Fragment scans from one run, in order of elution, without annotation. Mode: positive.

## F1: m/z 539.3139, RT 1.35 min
strong (>30%): 539.3158
medium (5-30%): 104.1079 455.1877 502.3279 509.7797 521.4171
weak (<5%): 86.1010 184.0729 240.1084 319.1988 372.3037 379.2840 485.3990 502.2585 502.3471 503.4120 504.4080 520.3277

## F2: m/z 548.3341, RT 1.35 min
strong (>30%): 548.3365
medium (5-30%): 184.0731 505.2298
weak (<5%): 407.2619 475.1322 487.2248 531.1927 546.5815

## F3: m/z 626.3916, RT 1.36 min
strong (>30%): 568.3399
medium (5-30%): 184.0760 550.3321 566.3219 626.3947
weak (<5%): 542.3363

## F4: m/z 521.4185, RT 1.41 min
strong (>30%): 184.0734 185.0763 503.3340
medium (5-30%): 104.1080 105.1109 125.0000 338.2763 519.6870
weak (<5%): 86.0978

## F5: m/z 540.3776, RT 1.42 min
strong (>30%): 482.3251
medium (5-30%): 104.1083 184.0741 479.1875 487.4157 503.3300 504.4114 505.4144 522.4214
weak (<5%): 319.1945 464.3070 523.4288

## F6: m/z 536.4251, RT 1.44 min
strong (>30%): 477.2220 501.3929 519.4011
medium (5-30%): 164.9539 403.3633 405.2978 419.3162 465.3698 478.2945 483.3845
weak (<5%): 162.9566 277.2182 403.2901 447.3640

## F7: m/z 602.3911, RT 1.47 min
strong (>30%): 544.3377
medium (5-30%): 184.0732 417.2581 542.3228 602.3936
weak (<5%): 526.3317

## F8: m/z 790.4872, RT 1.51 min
strong (>30%): 518.3182 605.5486 790.4911
medium (5-30%): 437.2090 438.1988 459.2413 519.3098 519.3362 534.2871 540.2902 542.3260 543.3195 568.3337 693.4582 729.3657 730.2719 770.5004 784.5345

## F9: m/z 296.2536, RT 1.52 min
strong (>30%): 149.0234
medium (5-30%): 205.0865 279.1597

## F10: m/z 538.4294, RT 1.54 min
strong (>30%): 503.4084 521.4197 538.4234
medium (5-30%): 223.1720 391.3601 393.2951 405.3741 407.3115 443.3987 467.3864 480.3437 485.3988
weak (<5%): 409.0671

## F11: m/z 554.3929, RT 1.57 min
strong (>30%): 496.3393
medium (5-30%): 184.0730 478.3280 554.3917

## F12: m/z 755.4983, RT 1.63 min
strong (>30%): 496.3397 497.3454 518.3239 519.3237 755.4966
medium (5-30%): 104.1069 184.0753 459.2473 460.2493 478.3365
weak (<5%): 479.3279

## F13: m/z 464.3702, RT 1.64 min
strong (>30%): 223.1706 447.3466 464.3748
medium (5-30%): 149.0958 153.0907 163.1474 167.1026 187.1466 205.1574 387.3244 401.3472 411.3256 429.3413
weak (<5%): 93.0685 135.0820 446.3404

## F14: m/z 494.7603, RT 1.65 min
strong (>30%): 184.0755 229.0036 440.3657 459.3861 464.2646 476.3705 477.3836 478.3162 478.3455
medium (5-30%): 86.0982 104.1110 184.0982 228.9974 375.1736 416.3503 435.1624 435.1859 477.2380

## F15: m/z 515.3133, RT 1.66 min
strong (>30%): 515.3130
medium (5-30%): 104.1078 478.3283 485.7753
weak (<5%): 162.9440 184.0743 240.0971 313.2723 316.9544 329.2039 419.1898 419.2518 431.1868 475.2155 478.2628 496.3316 498.4051 513.6733

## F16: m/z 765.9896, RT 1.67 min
strong (>30%): 518.3205
medium (5-30%): 459.2448 765.9828

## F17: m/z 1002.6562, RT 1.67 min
strong (>30%): 991.6706 1002.6575
medium (5-30%): 496.3398
weak (<5%): 518.3200

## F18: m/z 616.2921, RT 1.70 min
strong (>30%): 518.3209 534.2949 616.2944
medium (5-30%): 453.1835 459.2534 475.2236 513.1915 557.1642
weak (<5%): 104.1071 203.0098 262.0810 496.3370 498.3484 556.2765

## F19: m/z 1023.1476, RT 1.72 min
strong (>30%): 1023.1429
medium (5-30%): 518.3239 519.3231 534.2955 535.2953 536.2916 1013.6550 1014.6335 1014.6879 1015.6630
weak (<5%): 460.2495 477.2352 496.3370 496.3606 537.2854 537.3079 1013.7087 1016.6475

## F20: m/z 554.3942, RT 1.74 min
strong (>30%): 496.3394
medium (5-30%): 184.0729 478.3271 554.3930

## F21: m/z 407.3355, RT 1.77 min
strong (>30%): 239.1489 407.3296
medium (5-30%): 89.0579 133.0907 149.0215 347.1771 389.2694 389.3056 389.3312
weak (<5%): 253.2591

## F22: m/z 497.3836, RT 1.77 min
strong (>30%): 184.0736 185.0763 479.3331
medium (5-30%): 104.1079 105.1109 124.9998 314.2760 495.7625
weak (<5%): 86.0974

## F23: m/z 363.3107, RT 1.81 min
strong (>30%): 195.1236
medium (5-30%): 89.0619 133.0848 249.1810 251.0497 281.1802 303.2161 328.2527 346.0268 346.2431
weak (<5%): 59.0596

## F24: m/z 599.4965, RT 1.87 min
strong (>30%): 319.1955 599.4935
medium (5-30%): 59.0632

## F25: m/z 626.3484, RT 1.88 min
strong (>30%): 485.2636 544.3377 626.3430
medium (5-30%): 104.1070 346.0222 463.2157 566.3171
weak (<5%): 415.2459 591.4532

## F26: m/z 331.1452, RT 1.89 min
strong (>30%): 220.1242 235.1471
medium (5-30%): 223.1483 313.1404 331.1456
weak (<5%): 205.1032

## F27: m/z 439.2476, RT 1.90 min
strong (>30%): 319.1930 439.2476
medium (5-30%): 135.0799 207.0990 379.2183
weak (<5%): 263.1266

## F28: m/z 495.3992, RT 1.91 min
strong (>30%): 441.3702 459.3889 477.3937 495.3975
medium (5-30%): 329.2406 343.2910 393.3715 431.3909 435.1720
weak (<5%): 137.1276 184.0754 195.1309 228.9984 317.2423 329.2880 417.3798 441.3968 477.2141

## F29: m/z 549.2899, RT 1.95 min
strong (>30%): 549.2954
medium (5-30%): 59.0629 119.0854 490.2448 532.2762
weak (<5%): 104.1061 120.0894 184.0733 185.0787 263.1284 264.1312 398.2026 435.1675 437.1929 489.2364 547.5802

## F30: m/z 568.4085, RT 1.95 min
strong (>30%): 510.3560
medium (5-30%): 184.0741 492.3429 568.4065

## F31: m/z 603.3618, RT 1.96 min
strong (>30%): 301.1433 325.2117 603.3560
medium (5-30%): 545.3632
weak (<5%): 323.1779 543.1952

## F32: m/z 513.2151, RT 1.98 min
strong (>30%): 457.1525 513.2142

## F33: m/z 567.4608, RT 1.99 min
strong (>30%): 567.4609
medium (5-30%): 59.0639 480.3470 510.3535 522.3630 526.2356 526.2532 550.2892 550.4377
weak (<5%): 133.0640 480.3268 480.3757 531.4348 532.3320 532.4407 532.4606 544.3409 549.4220

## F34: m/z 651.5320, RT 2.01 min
strong (>30%): 651.5261
medium (5-30%): 59.0631 595.2644
weak (<5%): 163.1126 184.0692 219.1713 377.0897 510.3548 533.3273 534.3513 544.3514 591.3029 591.3527 591.4059 595.2289 633.4659 634.3472 634.3674

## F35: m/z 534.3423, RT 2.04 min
strong (>30%): 433.1541 475.2740 534.3452
medium (5-30%): 377.0899 474.2713
weak (<5%): 104.1088 478.2108 489.2178

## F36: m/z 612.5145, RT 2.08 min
strong (>30%): 577.4839 595.4958 612.5152
medium (5-30%): 279.2318 405.3797 435.3460 511.3556 559.4698
weak (<5%): 435.3342

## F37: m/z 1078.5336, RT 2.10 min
strong (>30%): 531.2748 548.3027
medium (5-30%): 397.2008
weak (<5%): 590.3336

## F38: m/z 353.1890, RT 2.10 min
strong (>30%): 353.1877
medium (5-30%): 83.0501
weak (<5%): 55.0573 57.0704 74.1013 137.1340 147.0795 147.0951 147.1159 159.0204 164.1516 175.0313 211.0477 211.0561 297.1306 335.2896 336.2871 336.3043

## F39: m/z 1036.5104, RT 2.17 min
strong (>30%): 531.2750 548.3016 1036.5140
medium (5-30%): 397.2029

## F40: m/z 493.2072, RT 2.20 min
strong (>30%): 377.0929 433.1531
medium (5-30%): 223.0529 271.2045 279.1137 321.0298 335.1758 434.2696 493.2009
weak (<5%): 215.1415

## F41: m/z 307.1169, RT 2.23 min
strong (>30%): 133.0595 191.1707 290.2701 307.1126
medium (5-30%): 105.0705 133.0660 135.1199 171.1412 249.1631
weak (<5%): 116.0636 173.1346

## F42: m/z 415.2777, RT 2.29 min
strong (>30%): 295.1951
medium (5-30%): 119.0856 355.2171 355.2490 415.2827

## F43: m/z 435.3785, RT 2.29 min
strong (>30%): 59.0624 229.0027 377.1926 377.2087 377.2582 417.3375
medium (5-30%): 149.1393 165.0274 295.1926 314.9329 335.2817 352.1900 353.2516 379.1017 399.3106 399.3332 418.2099

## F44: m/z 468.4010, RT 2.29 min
strong (>30%): 415.3563 433.3668 451.3735 468.3980
medium (5-30%): 283.1761 391.3574 397.3546 405.3766 408.2794
weak (<5%): 89.0652 161.1367 335.2908 369.3717 397.3399

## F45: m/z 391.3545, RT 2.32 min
strong (>30%): 149.0230 391.3534
medium (5-30%): 59.0634 167.0339 279.1586
weak (<5%): 113.1333

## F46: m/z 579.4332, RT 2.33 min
strong (>30%): 301.1404
medium (5-30%): 301.2121 561.4909 579.4385

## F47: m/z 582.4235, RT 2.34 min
strong (>30%): 524.3714
medium (5-30%): 184.0737 582.4240
weak (<5%): 506.3629

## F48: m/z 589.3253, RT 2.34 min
strong (>30%): 589.3276
medium (5-30%): 59.0630
weak (<5%): 311.2577 531.2819 587.4551

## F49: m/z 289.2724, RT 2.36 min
strong (>30%): 89.0616 107.0714 191.1826 254.2206
medium (5-30%): 118.0819 272.1010
weak (<5%): 125.0694

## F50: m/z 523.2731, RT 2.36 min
strong (>30%): 523.2740
medium (5-30%): 59.0619 184.0716 185.0743 403.2149 505.4227 506.3568
weak (<5%): 104.1091 224.1347 237.1911 327.2054 331.1376 345.2776 450.1457 487.3875 487.4218 505.3417 505.3692

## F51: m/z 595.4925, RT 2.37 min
strong (>30%): 559.4774 577.4805 595.4980
medium (5-30%): 279.2358 317.1188 391.3564 399.3201 405.3739 435.3528 449.3690 537.3736 541.4555 560.4710
weak (<5%): 319.2391 419.3903 559.4507

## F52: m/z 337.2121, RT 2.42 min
strong (>30%): 59.0625 337.2134
medium (5-30%): 279.0923

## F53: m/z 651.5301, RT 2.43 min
strong (>30%): 184.0730 651.5331
medium (5-30%): 59.0620 185.0762 524.3621 633.3110

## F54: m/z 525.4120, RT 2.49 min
strong (>30%): 184.0730 185.0760 507.3651
medium (5-30%): 86.0975 104.1075 105.1105 124.9996 342.3080 448.2919 523.7052
weak (<5%): 258.1088

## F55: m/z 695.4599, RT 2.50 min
strong (>30%): 554.3350 695.4621
medium (5-30%): 59.0624 104.1080 580.5353 605.2000
weak (<5%): 262.0793 554.8375

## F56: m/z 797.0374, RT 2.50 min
strong (>30%): 524.3734 546.3557 797.0424
medium (5-30%): 487.2839
weak (<5%): 184.0736 506.3735

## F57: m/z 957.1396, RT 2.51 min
strong (>30%): 546.3561 957.1430
medium (5-30%): 487.2762 816.0233
weak (<5%): 104.1073 524.3737 815.9865 901.5003 945.4937 954.0942

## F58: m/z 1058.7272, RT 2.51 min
strong (>30%): 1058.7205
medium (5-30%): 1047.7383
weak (<5%): 487.2799 524.3675 546.3461 546.3683 562.3317 797.0780 980.6290

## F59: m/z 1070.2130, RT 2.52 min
strong (>30%): 546.3527 1070.2159
medium (5-30%): 487.2793 547.3529

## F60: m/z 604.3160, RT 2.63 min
strong (>30%): 604.3128
medium (5-30%): 74.0980 546.3567
weak (<5%): 59.0581 59.0650 119.0824 119.0978 322.2036 441.3366 487.2588 531.2606 531.2740 546.3356 602.4201

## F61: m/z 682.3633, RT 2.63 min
strong (>30%): 682.3624
medium (5-30%): 581.2430 637.3042
weak (<5%): 525.1788

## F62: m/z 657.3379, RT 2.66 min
strong (>30%): 640.3155 657.3323
medium (5-30%): 581.2414 583.2510 584.2508 637.3003 638.3066 639.3123
weak (<5%): 528.1904 582.2477

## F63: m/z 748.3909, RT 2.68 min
strong (>30%): 111.0916 748.3907
medium (5-30%): 112.0950
weak (<5%): 607.2983 659.2852 671.3931 687.3274 688.3564

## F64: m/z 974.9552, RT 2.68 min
strong (>30%): 637.3065 659.2882 974.9599
medium (5-30%): 581.2437 638.3100 639.3129 654.3318
weak (<5%): 966.4494

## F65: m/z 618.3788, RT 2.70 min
strong (>30%): 618.3779
medium (5-30%): 88.1127
weak (<5%): 119.0873 337.2301 338.2339 339.2398 340.2506 397.1794 411.1892 531.2541 531.2772 531.2919

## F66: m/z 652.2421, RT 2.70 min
strong (>30%): 635.2886
medium (5-30%): 184.0715 581.2315 637.3015

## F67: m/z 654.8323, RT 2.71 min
strong (>30%): 581.2430 637.3054 638.3112
medium (5-30%): 337.0240 393.0866 525.1807 582.2474

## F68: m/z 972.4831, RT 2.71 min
strong (>30%): 637.3051 654.3328 972.4818
medium (5-30%): 581.2427

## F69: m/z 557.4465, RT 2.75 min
strong (>30%): 497.2635 521.4484 539.2653 539.4412 540.3831
medium (5-30%): 133.0791 173.1332 279.2290 291.2333 301.1508 397.3543 421.2142 431.1836 431.2173 461.3713 486.4224 513.1759 539.4648

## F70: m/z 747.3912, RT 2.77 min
strong (>30%): 111.0919 747.3969
medium (5-30%): 685.4294
weak (<5%): 469.3254 581.2271

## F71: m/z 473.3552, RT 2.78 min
strong (>30%): 59.0628 473.3577
medium (5-30%): 293.2313 315.2324 353.2638 413.3164
weak (<5%): 301.1451 305.1848 306.1873 324.3408 391.2109 413.2601 429.3694 455.3610 456.2703

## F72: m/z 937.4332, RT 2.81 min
strong (>30%): 301.1410 659.2893 937.4401

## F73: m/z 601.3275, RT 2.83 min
strong (>30%): 71.0617 541.3552 541.3794 583.4772 584.4002
medium (5-30%): 157.1062 199.0194 289.1558 427.2811 497.3577 533.2767 541.3328

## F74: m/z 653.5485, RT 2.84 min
strong (>30%): 219.1743 653.5458
medium (5-30%): 59.0633 375.3264 580.3380 637.3040
weak (<5%): 163.1144 203.1409 362.1746 524.2485 524.2777 524.3036 593.4341 618.5064 636.2700 636.2962 636.3193 636.4136

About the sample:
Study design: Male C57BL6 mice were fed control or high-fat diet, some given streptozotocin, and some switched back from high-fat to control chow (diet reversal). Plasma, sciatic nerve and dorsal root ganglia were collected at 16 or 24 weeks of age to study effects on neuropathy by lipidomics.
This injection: run type: pooled QC
Title: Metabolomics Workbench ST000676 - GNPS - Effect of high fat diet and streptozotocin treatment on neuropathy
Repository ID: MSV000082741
